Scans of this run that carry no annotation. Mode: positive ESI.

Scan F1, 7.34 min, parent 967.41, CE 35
1. 284.2247 543
2. 910.6290 999
3. 945.0296 900

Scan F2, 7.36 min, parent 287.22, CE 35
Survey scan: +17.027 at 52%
1. 145.1790 141
2. 161.0804 215
3. 177.1540 181
4. 186.9907 276
5. 222.9507 140
6. 224.9300 761
7. 227.1844 161
8. 228.2368 231
9. 246.0702 960
10. 248.9373 352
11. 258.9922 516
12. 264.0916 291
13. 266.3146 754
14. 269.1658 999

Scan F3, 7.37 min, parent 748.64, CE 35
1. 341.5757 231
2. 620.4579 196
3. 713.6420 247
4. 725.4911 999

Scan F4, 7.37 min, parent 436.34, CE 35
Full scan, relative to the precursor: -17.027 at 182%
1. 134.8083 150
2. 390.0869 115
3. 391.3069 999
4. 395.0025 474

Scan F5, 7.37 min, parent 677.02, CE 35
1. 431.3009 109
2. 432.6856 223
3. 578.9061 188
4. 605.7489 268
5. 630.8459 302
6. 632.3140 466
7. 633.0215 189
8. 635.6180 669
9. 655.1217 531
10. 663.1389 999

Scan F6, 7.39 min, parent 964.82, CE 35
1. 542.2934 999

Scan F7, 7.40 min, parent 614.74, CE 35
1. 504.2095 441
2. 515.1224 999
3. 516.8510 209
4. 543.0706 200
5. 548.1255 326
6. 573.9374 169
7. 584.0898 367
8. 590.1601 159
9. 606.5175 267

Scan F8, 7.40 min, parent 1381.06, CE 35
1. 794.3882 999
2. 1289.5503 667

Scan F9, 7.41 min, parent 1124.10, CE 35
1. 481.5062 675
2. 579.0512 464
3. 1122.3147 999

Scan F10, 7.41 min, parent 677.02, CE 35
1. 408.0486 224
2. 578.5877 354
3. 630.4756 696
4. 658.9123 999

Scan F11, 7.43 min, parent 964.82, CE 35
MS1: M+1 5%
1. 828.6449 999

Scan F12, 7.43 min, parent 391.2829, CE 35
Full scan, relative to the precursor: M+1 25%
1. 148.9889 999
2. 149.9886 221
3. 167.0892 141
4. 261.2083 229
5. 261.9864 129
6. 273.1716 107
7. 278.8541 104
8. 279.9026 275
9. 347.8079 37
10. 375.3124 137
11. 384.4632 88

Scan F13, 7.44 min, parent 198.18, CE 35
1. 68.9781 304
2. 83.0426 420
3. 96.9949 318
4. 106.9169 387
5. 110.9496 196
6. 114.0341 256
7. 121.1019 264
8. 128.1158 224
9. 138.1821 188
10. 142.0045 157
11. 157.0453 384
12. 162.9823 450
13. 169.8654 215
14. 180.1113 999

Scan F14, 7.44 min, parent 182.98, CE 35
1. 141.8755 999
2. 165.0332 60

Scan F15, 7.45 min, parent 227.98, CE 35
1. 181.8667 32
2. 186.9426 999
3. 192.1579 26
4. 209.1579 135
5. 210.0666 114
6. 210.9162 51

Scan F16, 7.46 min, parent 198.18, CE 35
1. 72.0251 281
2. 80.9789 129
3. 82.9775 719
4. 86.0479 207
5. 96.8998 561
6. 110.9853 254
7. 124.9023 340
8. 128.0010 278
9. 134.9305 189
10. 142.0292 364
11. 156.9277 759
12. 161.1424 142
13. 163.0660 427
14. 179.9961 999

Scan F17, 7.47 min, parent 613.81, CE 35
1. 323.4140 999
2. 513.6356 123
3. 578.6819 181

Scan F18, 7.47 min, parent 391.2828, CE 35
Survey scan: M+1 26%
1. 148.9622 999
2. 150.0279 641
3. 174.8707 49
4. 262.1075 49
5. 279.0757 212
6. 280.0576 617
7. 345.0648 29
8. 363.8818 102
9. 374.0156 60
10. 385.7190 367

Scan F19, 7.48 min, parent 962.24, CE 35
1. 867.4182 999
2. 899.2256 813

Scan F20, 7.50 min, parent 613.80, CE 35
1. 177.8076 696
2. 518.3544 999
3. 586.1074 602

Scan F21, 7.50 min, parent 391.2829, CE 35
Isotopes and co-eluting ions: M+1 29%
1. 149.0833 999
2. 150.0088 267
3. 166.9709 397
4. 168.0098 114
5. 191.0217 34
6. 229.2122 32
7. 260.9037 150
8. 279.1137 316
9. 280.0869 479
10. 348.8010 60
11. 365.0168 127
12. 371.7961 175
13. 374.3226 253

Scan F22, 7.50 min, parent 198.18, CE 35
1. 68.9898 392
2. 80.9050 205
3. 83.0601 176
4. 97.0383 999
5. 107.0083 247
6. 110.0229 120
7. 111.9588 169
8. 121.0119 536
9. 128.0615 266
10. 142.0767 196
11. 156.8083 748
12. 163.0378 270
13. 169.9338 195
14. 180.0282 526

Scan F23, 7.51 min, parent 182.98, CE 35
1. 141.8782 999
2. 165.0393 27

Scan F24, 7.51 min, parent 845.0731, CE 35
1. 298.8294 441
2. 347.5031 999

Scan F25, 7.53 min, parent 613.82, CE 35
1. 235.1034 157
2. 371.3828 96
3. 426.2614 303
4. 524.4799 337
5. 554.3082 152
6. 560.9861 217
7. 584.3079 335
8. 590.3849 479
9. 595.0530 999

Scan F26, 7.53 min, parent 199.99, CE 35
1. 97.9631 26
2. 142.0370 45
3. 158.8909 999
4. 182.9999 27
5. 185.0186 33

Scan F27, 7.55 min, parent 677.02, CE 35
1. 201.2959 999
2. 531.8968 565
3. 602.4224 815
4. 640.7932 533

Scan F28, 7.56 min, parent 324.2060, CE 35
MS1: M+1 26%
1. 211.9750 28
2. 268.1461 999

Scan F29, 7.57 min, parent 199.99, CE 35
1. 111.9603 20
2. 158.8947 999
3. 164.1670 45
4. 182.0822 55
5. 184.0433 29

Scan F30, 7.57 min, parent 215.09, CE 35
1. 116.9720 28
2. 128.9126 22
3. 140.9944 33
4. 155.0896 21
5. 168.9078 103
6. 178.9529 70
7. 187.0168 79
8. 197.1070 999

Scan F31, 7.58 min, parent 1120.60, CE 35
1. 560.6443 595
2. 624.3317 519
3. 654.1143 412
4. 778.2292 424
5. 779.2678 253
6. 802.4407 803
7. 989.9810 999

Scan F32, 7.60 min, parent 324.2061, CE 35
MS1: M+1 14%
1. 212.1031 33
2. 268.1754 999

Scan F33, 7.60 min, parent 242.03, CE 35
1. 155.1961 21
2. 182.0719 33
3. 182.8042 26
4. 196.0986 43
5. 200.9289 999
6. 211.8964 37
7. 219.0179 51

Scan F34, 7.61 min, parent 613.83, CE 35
1. 257.0773 482
2. 303.6080 999

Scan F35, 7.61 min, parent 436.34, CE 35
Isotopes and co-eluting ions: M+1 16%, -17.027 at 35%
1. 279.1330 49
2. 310.0468 30
3. 389.9713 33
4. 391.0038 999
5. 395.0813 27

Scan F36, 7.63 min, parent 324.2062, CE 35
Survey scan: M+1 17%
1. 268.1418 999

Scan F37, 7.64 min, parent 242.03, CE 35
1. 200.8944 999
2. 224.0015 79

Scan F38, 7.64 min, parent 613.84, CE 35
1. 310.3051 206
2. 338.6583 193
3. 566.0543 999

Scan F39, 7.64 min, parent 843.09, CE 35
1. 633.3483 999

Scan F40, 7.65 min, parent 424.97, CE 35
1. 298.9812 101
2. 312.1977 153
3. 328.6756 260
4. 334.9275 91
5. 363.0689 90
6. 368.2718 187
7. 384.0727 459
8. 389.1786 122
9. 392.0904 445
10. 393.1130 579
11. 407.3112 999
12. 410.2900 825
13. 411.0990 101
14. 416.0968 930

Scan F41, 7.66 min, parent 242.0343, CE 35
1. 200.9062 999
2. 224.1301 25

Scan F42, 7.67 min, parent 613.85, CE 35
1. 592.6733 999

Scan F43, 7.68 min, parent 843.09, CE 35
1. 254.7640 553
2. 563.8565 183
3. 807.4724 999

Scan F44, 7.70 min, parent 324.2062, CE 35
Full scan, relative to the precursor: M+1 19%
1. 212.1508 33
2. 213.0010 38
3. 253.0251 20
4. 268.2005 356
5. 269.1989 999
6. 283.8004 34
7. 307.0402 26

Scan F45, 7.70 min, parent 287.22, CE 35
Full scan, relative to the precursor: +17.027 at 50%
1. 169.1769 66
2. 170.9450 60
3. 181.0931 94
4. 187.1015 44
5. 198.9788 192
6. 223.0854 47
7. 225.1505 51
8. 227.9828 83
9. 230.1915 62
10. 241.1400 122
11. 251.0777 114
12. 259.1203 107
13. 266.7216 45
14. 269.1219 999

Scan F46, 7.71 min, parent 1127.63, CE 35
1. 454.2194 174
2. 551.9370 603
3. 1108.0483 999

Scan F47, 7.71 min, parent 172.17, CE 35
1. 107.9971 33
2. 113.0592 75
3. 130.9490 999
4. 143.9114 24
5. 154.1482 44
6. 155.1454 36

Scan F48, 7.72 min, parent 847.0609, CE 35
1. 635.2142 614
2. 710.4360 999
3. 749.3563 368
4. 775.0416 603
5. 778.5420 752

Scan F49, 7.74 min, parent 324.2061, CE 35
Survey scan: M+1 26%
1. 252.9997 21
2. 268.4083 413
3. 269.2854 999
4. 306.5860 32
5. 307.3981 68

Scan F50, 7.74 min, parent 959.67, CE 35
1. 636.5667 999

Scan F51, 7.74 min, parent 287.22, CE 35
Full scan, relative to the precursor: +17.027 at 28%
1. 140.9466 157
2. 199.1046 654
3. 213.1638 323
4. 240.9880 696
5. 246.0072 174
6. 259.2915 435
7. 269.0593 999

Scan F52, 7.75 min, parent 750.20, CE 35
1. 596.9583 660
2. 628.2753 999
3. 630.2278 452
4. 666.1231 130
5. 714.5361 310

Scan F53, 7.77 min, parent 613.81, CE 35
1. 594.0421 999

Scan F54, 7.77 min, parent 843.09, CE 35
1. 496.4455 377
2. 561.7701 110
3. 682.3422 173
4. 825.8270 999

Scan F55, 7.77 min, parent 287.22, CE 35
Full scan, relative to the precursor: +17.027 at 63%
1. 111.0898 88
2. 161.0014 101
3. 187.0929 56
4. 199.1618 155
5. 213.1297 117
6. 225.1476 393
7. 241.2966 78
8. 243.2223 84
9. 246.0732 60
10. 251.2037 187
11. 257.2789 82
12. 258.8950 98
13. 269.0941 999
14. 270.0300 135

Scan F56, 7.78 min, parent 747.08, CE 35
1. 504.6933 999
2. 697.7785 871

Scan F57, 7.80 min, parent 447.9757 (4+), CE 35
1. 386.6418 147
2. 389.7140 107
3. 394.3034 225
4. 407.6895 126
5. 434.8722 377
6. 439.1716 365
7. 439.9259 97
8. 471.3771 117
9. 515.0911 92
10. 519.1260 113
11. 525.4258 366
12. 531.2278 453
13. 537.2921 727
14. 543.1730 999

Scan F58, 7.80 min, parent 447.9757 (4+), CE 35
1. 389.8199 120
2. 394.0951 174
3. 407.7995 98
4. 434.8397 255
5. 439.1983 404
6. 471.1347 76
7. 489.2873 94
8. 509.2671 69
9. 515.2969 160
10. 519.1392 136
11. 525.1715 166
12. 531.2615 593
13. 537.2383 999
14. 543.3578 985

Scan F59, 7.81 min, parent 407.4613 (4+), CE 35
1. 353.5746 51
2. 358.0685 57
3. 362.6538 137
4. 386.6797 107
5. 389.7499 154
6. 394.4162 254
7. 398.7474 321
8. 461.2393 113
9. 465.4747 75
10. 471.0525 143
11. 471.8592 97
12. 477.2461 460
13. 483.2108 999
14. 489.2798 806

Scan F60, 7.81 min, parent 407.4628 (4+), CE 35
1. 329.7206 50
2. 353.9321 62
3. 382.1773 213
4. 387.0566 62
5. 389.6749 159
6. 394.1804 343
7. 398.6584 476
8. 435.1740 114
9. 460.9411 60
10. 470.8767 313
11. 471.5266 224
12. 477.1092 334
13. 483.2619 753
14. 489.2249 999

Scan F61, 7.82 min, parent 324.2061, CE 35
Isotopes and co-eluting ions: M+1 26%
1. 211.8068 24
2. 213.1557 62
3. 254.2065 112
4. 268.2880 171
5. 269.1717 999
6. 278.8361 25
7. 284.8956 40
8. 289.1172 25
9. 307.1028 96
10. 310.2287 151

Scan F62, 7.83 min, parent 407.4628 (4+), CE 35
1. 353.6895 193
2. 362.6326 146
3. 373.2545 57
4. 382.4034 63
5. 386.5428 79
6. 389.7563 171
7. 394.0989 263
8. 398.6884 308
9. 455.2999 83
10. 464.9901 58
11. 471.2243 475
12. 477.1279 672
13. 483.2075 999
14. 489.2094 862

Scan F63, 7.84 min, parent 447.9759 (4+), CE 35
1. 389.7159 86
2. 394.2512 179
3. 398.8485 48
4. 403.2844 78
5. 407.7353 113
6. 430.2596 117
7. 434.6472 209
8. 439.1862 320
9. 515.1168 55
10. 525.4031 210
11. 531.2759 442
12. 537.0753 488
13. 537.6816 245
14. 543.2797 999

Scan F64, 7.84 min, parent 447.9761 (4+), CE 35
1. 386.6458 92
2. 389.8161 82
3. 394.2293 140
4. 398.7038 79
5. 407.7065 100
6. 434.7914 188
7. 439.2240 296
8. 471.2394 101
9. 515.1537 94
10. 525.2239 313
11. 531.0042 310
12. 531.6075 264
13. 537.1704 731
14. 543.2426 999

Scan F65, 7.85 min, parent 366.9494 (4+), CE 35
1. 322.0848 29
2. 346.1405 34
3. 353.6798 153
4. 358.0357 337
5. 380.9772 32
6. 416.9276 29
7. 423.0450 75
8. 429.2407 377
9. 435.1420 999

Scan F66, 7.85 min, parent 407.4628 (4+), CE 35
1. 346.2247 30
2. 353.6785 86
3. 362.7885 39
4. 385.5815 36
5. 386.9941 65
6. 389.6447 155
7. 394.3017 423
8. 398.7225 619
9. 461.3756 70
10. 465.3834 60
11. 471.2964 203
12. 477.2105 463
13. 483.2115 899
14. 489.2895 999

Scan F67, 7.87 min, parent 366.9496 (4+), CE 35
1. 322.1243 22
2. 326.5479 25
3. 346.0460 51
4. 349.2273 45
5. 353.6787 126
6. 358.1735 338
7. 381.3673 21
8. 417.1303 46
9. 423.2702 60
10. 429.2161 301
11. 435.1227 999

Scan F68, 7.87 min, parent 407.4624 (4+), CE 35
1. 353.7037 78
2. 362.6753 105
3. 382.1568 96
4. 384.9939 42
5. 386.7444 85
6. 389.5162 198
7. 394.1261 383
8. 398.7307 641
9. 461.2659 92
10. 465.3252 53
11. 471.1982 362
12. 477.2916 516
13. 483.1078 999
14. 489.2159 974

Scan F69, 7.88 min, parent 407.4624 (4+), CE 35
1. 346.1700 68
2. 353.8112 92
3. 358.2126 58
4. 362.7005 95
5. 367.1422 95
6. 386.6598 62
7. 389.7579 100
8. 394.1526 353
9. 398.6700 565
10. 471.3865 227
11. 477.2126 649
12. 483.1035 740
13. 483.8148 110
14. 489.1599 999

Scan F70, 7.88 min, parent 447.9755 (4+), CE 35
1. 386.7156 80
2. 389.7467 143
3. 394.1168 206
4. 398.6386 60
5. 403.0735 68
6. 407.7389 72
7. 434.7151 223
8. 439.1303 286
9. 489.1382 89
10. 515.2435 127
11. 525.2200 378
12. 531.1703 535
13. 537.1592 785
14. 543.1411 999

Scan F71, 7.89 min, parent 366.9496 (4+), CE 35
1. 317.6681 25
2. 322.1399 23
3. 346.4391 40
4. 349.2309 49
5. 353.7850 136
6. 358.1014 260
7. 423.1749 34
8. 429.1411 258
9. 435.2989 999

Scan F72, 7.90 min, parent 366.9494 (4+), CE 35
1. 322.1083 34
2. 326.5386 27
3. 346.2137 57
4. 349.1902 40
5. 353.5458 176
6. 358.0649 330
7. 381.1660 26
8. 423.1000 43
9. 429.1243 376
10. 435.0916 999

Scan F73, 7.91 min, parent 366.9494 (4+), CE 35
1. 313.1193 23
2. 322.0696 32
3. 346.1738 38
4. 349.2422 40
5. 353.6452 142
6. 358.1400 301
7. 381.3316 23
8. 423.1056 53
9. 429.2468 303
10. 435.2020 999

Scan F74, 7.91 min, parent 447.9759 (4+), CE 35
1. 389.7102 131
2. 394.1330 322
3. 398.8766 68
4. 403.2915 76
5. 430.3232 92
6. 434.6924 266
7. 439.1940 428
8. 471.3415 112
9. 483.3583 83
10. 515.2213 88
11. 525.1975 279
12. 531.2366 751
13. 537.2914 948
14. 543.2951 999

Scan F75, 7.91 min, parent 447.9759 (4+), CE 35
1. 386.7457 68
2. 389.7026 163
3. 394.2729 283
4. 403.2734 55
5. 407.7415 111
6. 434.7549 269
7. 439.2448 452
8. 471.3270 95
9. 515.3236 103
10. 519.3106 111
11. 525.3034 295
12. 531.3008 554
13. 537.2930 798
14. 543.3461 999

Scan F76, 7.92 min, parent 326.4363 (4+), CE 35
1. 286.0385 85
2. 305.6214 147
3. 308.7288 34
4. 313.1650 332
5. 317.5918 999
6. 318.9022 25
7. 353.7577 25
8. 358.1374 85
9. 362.6395 168
10. 367.1696 145
11. 380.9354 33
12. 403.0425 22

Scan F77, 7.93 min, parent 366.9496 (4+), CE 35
1. 322.1133 29
2. 326.6779 26
3. 346.0893 47
4. 349.2478 29
5. 353.7626 209
6. 358.2063 263
7. 417.1828 25
8. 423.1704 45
9. 429.1328 315
10. 429.7376 26
11. 435.1694 999

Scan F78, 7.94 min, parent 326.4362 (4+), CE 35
1. 286.0668 131
2. 305.6368 159
3. 308.7006 30
4. 313.1105 297
5. 317.5731 999
6. 358.2120 41
7. 362.7018 88
8. 367.0950 78
9. 381.3306 27

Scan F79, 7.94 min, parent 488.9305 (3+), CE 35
1. 381.2142 159
2. 407.1234 339
3. 417.2603 533
4. 435.0465 428
5. 471.1683 556
6. 475.2561 253
7. 477.1569 999
8. 479.7124 270
9. 579.2266 142
10. 585.2250 176
11. 591.2585 353
12. 597.1030 271
13. 643.2986 143
14. 651.9118 154

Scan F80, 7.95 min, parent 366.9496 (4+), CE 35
1. 322.2864 36
2. 346.3415 26
3. 349.2165 39
4. 353.7025 212
5. 358.1745 324
6. 423.3326 32
7. 429.2488 366
8. 435.2403 999

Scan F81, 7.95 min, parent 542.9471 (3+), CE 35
1. 461.2131 135
2. 465.2505 108
3. 471.1270 305
4. 477.3030 59
5. 483.0704 103
6. 488.9848 110
7. 497.2542 114
8. 509.2322 54
9. 513.2590 60
10. 515.2073 79
11. 519.1395 337
12. 524.5750 70
13. 525.2466 537
14. 531.1661 999

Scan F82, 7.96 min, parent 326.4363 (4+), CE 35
1. 286.0348 127
2. 305.6089 163
3. 313.1769 205
4. 315.5831 28
5. 317.5481 999
6. 353.7655 22
7. 358.1340 30
8. 362.6682 71
9. 367.2205 37
10. 374.4845 22
11. 380.9384 49
12. 403.1360 22

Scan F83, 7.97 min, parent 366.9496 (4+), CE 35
1. 346.3005 44
2. 349.2282 31
3. 353.7036 167
4. 358.1590 349
5. 417.0985 26
6. 423.2332 26
7. 429.1987 354
8. 435.2354 999

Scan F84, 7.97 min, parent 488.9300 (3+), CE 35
1. 381.1537 345
2. 407.1946 176
3. 417.1797 320
4. 429.1364 147
5. 434.9399 279
6. 443.9711 131
7. 471.0401 606
8. 475.2370 212
9. 477.1378 999
10. 480.2384 84
11. 585.2109 146
12. 591.2308 92
13. 597.3242 253
14. 651.9390 126

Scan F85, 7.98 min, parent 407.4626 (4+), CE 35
1. 346.3854 48
2. 353.7899 104
3. 362.8311 70
4. 366.9822 40
5. 386.7639 33
6. 389.6748 98
7. 394.2558 247
8. 398.7319 568
9. 461.1867 83
10. 465.3051 51
11. 471.2607 197
12. 477.2000 360
13. 483.2790 756
14. 489.2907 999

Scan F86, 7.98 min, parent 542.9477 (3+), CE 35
1. 435.1956 126
2. 461.2256 91
3. 465.2061 141
4. 471.2495 579
5. 483.1994 103
6. 489.2835 113
7. 490.9854 50
8. 497.0726 169
9. 507.4890 47
10. 513.2368 51
11. 515.2334 72
12. 519.1068 210
13. 525.1910 520
14. 531.2007 999

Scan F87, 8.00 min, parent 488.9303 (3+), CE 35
1. 380.9922 266
2. 407.1237 197
3. 417.2059 441
4. 422.9360 101
5. 435.0262 200
6. 465.1323 94
7. 471.2336 340
8. 475.3845 161
9. 477.1245 999
10. 479.7665 163
11. 579.3156 116
12. 591.1224 146
13. 597.2355 125
14. 651.9139 132

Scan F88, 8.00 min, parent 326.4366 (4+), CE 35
1. 286.1155 114
2. 305.6577 141
3. 313.1557 228
4. 317.5859 999
5. 362.8151 34
6. 380.9961 45

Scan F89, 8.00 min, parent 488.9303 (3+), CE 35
1. 380.5372 150
2. 381.3305 204
3. 407.3627 287
4. 417.2243 594
5. 435.0964 297
6. 461.1840 114
7. 471.2790 427
8. 475.2487 161
9. 477.2303 999
10. 479.7114 140
11. 585.3055 155
12. 591.2658 169
13. 597.2696 217
14. 652.1995 163

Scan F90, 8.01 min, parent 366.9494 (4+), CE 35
1. 317.6945 25
2. 326.6434 24
3. 346.1460 55
4. 349.2595 25
5. 353.7043 141
6. 358.1265 302
7. 380.9989 28
8. 423.0632 42
9. 429.3091 298
10. 435.3223 999

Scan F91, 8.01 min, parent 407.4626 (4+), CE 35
1. 353.8913 115
2. 362.8150 44
3. 367.3608 50
4. 382.3986 36
5. 389.8622 119
6. 394.2791 328
7. 398.7938 477
8. 435.3012 35
9. 461.2967 83
10. 471.2021 250
11. 471.9111 38
12. 477.2211 415
13. 483.2921 869
14. 489.2675 999

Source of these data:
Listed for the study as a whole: food metagenome, blank sample
Mass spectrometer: LTQ-FT (Thermo Fisher Scientific)
Run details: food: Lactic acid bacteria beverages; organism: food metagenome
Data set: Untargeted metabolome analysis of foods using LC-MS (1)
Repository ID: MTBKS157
